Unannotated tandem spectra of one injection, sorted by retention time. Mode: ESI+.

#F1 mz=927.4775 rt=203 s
abundant [over 50%]: m/z 471.254,927.474
less abundant [15 to 50%]: m/z 472.261,586.272,781.415,782.423
low abundance [up to 15%]: m/z 212.100,440.211,923.029,924.034

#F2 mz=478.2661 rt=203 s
abundant [over 50%]: m/z 86.101,129.105,185.166,187.108,283.176
less abundant [15 to 50%]: m/z 186.124,199.105,213.160,217.082,227.105

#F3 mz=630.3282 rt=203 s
abundant [over 50%]: m/z 245.112
less abundant [15 to 50%]: m/z 187.110,201.127,228.135,229.119,229.156,243.137,246.120,628.332,630.337

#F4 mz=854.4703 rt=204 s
abundant [over 50%]: m/z 668.371
less abundant [15 to 50%]: m/z 538.263,555.285,651.339,669.377,854.478
low abundance [up to 15%]: m/z 510.268,527.292,539.260,556.290

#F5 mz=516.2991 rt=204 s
abundant [over 50%]: m/z 143.084,272.122
less abundant [15 to 50%]: m/z 86.102,110.075,115.091,120.084,129.105,197.130,201.126,215.139

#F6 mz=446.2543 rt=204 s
abundant [over 50%]: m/z 214.120
less abundant [15 to 50%]: m/z 110.076,120.084,129.106,156.079,173.130,186.126,201.122,270.119,383.201

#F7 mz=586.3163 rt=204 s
abundant [over 50%]: m/z 171.150,187.108,199.144,229.159,586.315
less abundant [15 to 50%]: m/z 211.145,244.128,245.122,314.169,385.212

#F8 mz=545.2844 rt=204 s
abundant [over 50%]: m/z 120.085,136.079,173.092,201.125,215.139,229.152,243.132,243.170,302.133,415.214

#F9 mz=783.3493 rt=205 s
abundant [over 50%]: m/z 207.112,235.107,407.158,520.237,783.349
less abundant [15 to 50%]: m/z 320.122,377.206,492.248,521.242,607.272

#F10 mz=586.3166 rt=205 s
abundant [over 50%]: m/z 229.154
less abundant [15 to 50%]: m/z 129.107,171.151,187.110,201.124,211.147,213.160,215.139,229.118,586.313

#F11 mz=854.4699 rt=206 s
abundant [over 50%]: m/z 555.284,668.366
less abundant [15 to 50%]: m/z 215.136,229.158,387.159,509.270,596.308,641.342,651.331,698.368

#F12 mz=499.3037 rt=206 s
abundant [over 50%]: m/z 169.136,272.160
less abundant [15 to 50%]: m/z 129.105,197.129
low abundance [up to 15%]: m/z 86.101,120.085,201.121,215.139,217.120,273.165

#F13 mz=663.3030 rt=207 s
abundant [over 50%]: m/z 201.125,229.117
less abundant [15 to 50%]: m/z 120.083,129.106,147.078,201.087,207.081,229.158,230.115,243.135

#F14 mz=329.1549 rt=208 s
abundant [over 50%]: m/z 110.076,120.084
less abundant [15 to 50%]: m/z 103.059,156.079,235.119
low abundance [up to 15%]: m/z 86.101,121.087,207.123,243.112,285.131

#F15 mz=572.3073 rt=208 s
abundant [over 50%]: m/z 203.121,229.155,358.195
less abundant [15 to 50%]: m/z 147.115,213.159,215.139,227.102,231.117,359.198,470.330

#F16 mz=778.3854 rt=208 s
abundant [over 50%]: m/z 778.388
less abundant [15 to 50%]: m/z 187.107,417.227,478.232,479.239,656.326,775.400,776.400
low abundance [up to 15%]: m/z 216.100,334.132

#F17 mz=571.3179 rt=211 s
abundant [over 50%]: m/z 171.151,199.144
less abundant [15 to 50%]: m/z 203.121,215.139,228.136,229.154,314.172,342.174,343.195,358.198

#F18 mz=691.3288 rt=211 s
abundant [over 50%]: m/z 326.207
less abundant [15 to 50%]: m/z 129.105,136.077,215.138,229.156,327.207
low abundance [up to 15%]: m/z 159.093,229.116,231.099,243.134

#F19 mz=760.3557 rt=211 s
abundant [over 50%]: m/z 187.113,243.134,276.164,616.353,757.411,758.423
less abundant [15 to 50%]: m/z 215.133,357.174,447.187,463.223

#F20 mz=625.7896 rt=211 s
abundant [over 50%]: m/z 623.033
less abundant [15 to 50%]: m/z 185.166,213.162,215.138,217.117,229.152,328.152,622.029,624.033
low abundance [up to 15%]: m/z 86.102

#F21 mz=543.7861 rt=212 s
abundant [over 50%]: m/z 129.105,185.165,283.176
less abundant [15 to 50%]: m/z 86.102,199.184,213.161,229.156,247.109,328.185,529.277

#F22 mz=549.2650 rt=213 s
abundant [over 50%]: m/z 120.084,129.106,159.094,201.125,230.077,270.181
less abundant [15 to 50%]: m/z 132.105,171.115,202.083,219.136

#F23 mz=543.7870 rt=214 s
abundant [over 50%]: m/z 185.167,213.161,229.154,283.176
less abundant [15 to 50%]: m/z 86.102,129.105,227.174,247.109,328.188,529.280

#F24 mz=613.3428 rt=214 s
abundant [over 50%]: m/z 429.230
less abundant [15 to 50%]: m/z 86.103,189.125,213.087,229.155,258.108,312.156,314.205,342.202,371.190

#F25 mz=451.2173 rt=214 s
abundant [over 50%]: m/z 120.084
less abundant [15 to 50%]: m/z 143.120
low abundance [up to 15%]: m/z 86.102,110.074,121.088,129.105,130.068,136.079,201.125,281.114

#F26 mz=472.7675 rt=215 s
abundant [over 50%]: m/z 428.260
less abundant [15 to 50%]: m/z 86.102,175.120,183.150,197.130,215.140,242.150,243.135,429.261
low abundance [up to 15%]: m/z 229.155

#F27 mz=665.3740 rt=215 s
abundant [over 50%]: m/z 219.135,229.118
less abundant [15 to 50%]: m/z 201.124,230.119,486.258,599.340,603.316,665.373
low abundance [up to 15%]: m/z 199.145,330.167

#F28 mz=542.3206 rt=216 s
abundant [over 50%]: m/z 185.167,213.159,229.156
less abundant [15 to 50%]: m/z 86.102,129.105,155.084,215.142,227.102,283.177,295.129

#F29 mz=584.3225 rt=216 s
abundant [over 50%]: m/z 183.150,211.144,479.255,479.756
less abundant [15 to 50%]: m/z 229.155,480.256
low abundance [up to 15%]: m/z 184.152,308.194,424.219,584.323

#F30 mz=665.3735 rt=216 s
abundant [over 50%]: m/z 201.124,219.134,229.117
less abundant [15 to 50%]: m/z 129.105,173.129,187.144,229.156,230.116,244.129,486.257

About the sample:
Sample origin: Mus musculus
MS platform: maXis 4G
Preparation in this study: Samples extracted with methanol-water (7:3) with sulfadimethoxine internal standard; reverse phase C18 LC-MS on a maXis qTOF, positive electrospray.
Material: duodenum
Treatment: glycocholic acid gavage
Extract: methanol-water (7:3)
Data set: Bile acids gavage experiment
MassIVE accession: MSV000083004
